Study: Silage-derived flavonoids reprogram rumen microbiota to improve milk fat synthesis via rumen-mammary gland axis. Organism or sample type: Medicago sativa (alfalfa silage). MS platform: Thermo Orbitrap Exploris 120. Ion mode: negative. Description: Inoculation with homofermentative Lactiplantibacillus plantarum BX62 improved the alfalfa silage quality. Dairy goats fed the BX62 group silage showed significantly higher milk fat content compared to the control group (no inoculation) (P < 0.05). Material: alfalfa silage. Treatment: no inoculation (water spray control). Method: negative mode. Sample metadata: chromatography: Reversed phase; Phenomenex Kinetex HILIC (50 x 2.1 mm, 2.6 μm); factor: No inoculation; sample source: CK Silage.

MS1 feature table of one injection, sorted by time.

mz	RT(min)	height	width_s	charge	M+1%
625.0276	0.33	1.7e6	2	-	-
627.0266	0.33	1.7e6	2	-	-
743.0383	0.33	1.7e6	2	-	-
626.0285	0.33	1.6e6	2	-	-
403.0233	0.33	1.6e6	2	1	34
744.0389	0.33	1.5e6	1	-	-
670.0387	0.33	1.4e6	2	1	64
829.0607	0.33	1.4e6	1	1	61
545.0353	0.33	1.4e6	2	-	-
544.0384	0.33	1.3e6	2	-	-
745.0369	0.33	1.3e6	1	-	-
562.0041	0.33	1.3e6	2	-	-
516.9999	0.33	1.3e6	2	1	28
483.0156	0.33	1.3e6	2	-	-
787.0495	0.33	1.3e6	2	-	-
628.0272	0.33	1.2e6	2	-	-
418.9922	0.33	1.0e6	2	1	45
605.0124	0.33	1.0e6	2	1	39
420.9616	0.34	3.4e6	2	-	-
329.0203	0.34	3.3e6	2	1	32
316.0123	0.34	3.2e6	2	1	36
347.0307	0.34	3.2e6	2	-	-
541.0134	0.34	2.9e6	2	-	-
683.0240	0.34	2.4e6	2	-	-
238.9707	0.34	2.0e6	2	-	-
441.0123	0.34	2.0e6	2	1	42
174.0011	0.34	1.8e6	2	-	-
542.0147	0.34	1.8e6	2	-	-
684.0243	0.34	1.8e6	2	-	-
287.0096	0.34	1.8e6	2	1	32
305.0186	0.34	1.7e6	2	-	-
543.0112	0.34	1.6e6	2	-	-
422.9587	0.34	1.6e6	2	-	-
421.9625	0.34	1.6e6	1	-	-
306.9976	0.34	1.6e6	2	-	-
274.0020	0.34	1.5e6	2	-	-
399.0019	0.34	1.5e6	2	-	-
685.0174	0.34	1.3e6	2	-	-
583.0242	0.34	1.2e6	2	-	-
571.1310	0.34	1.2e6	1	-	-
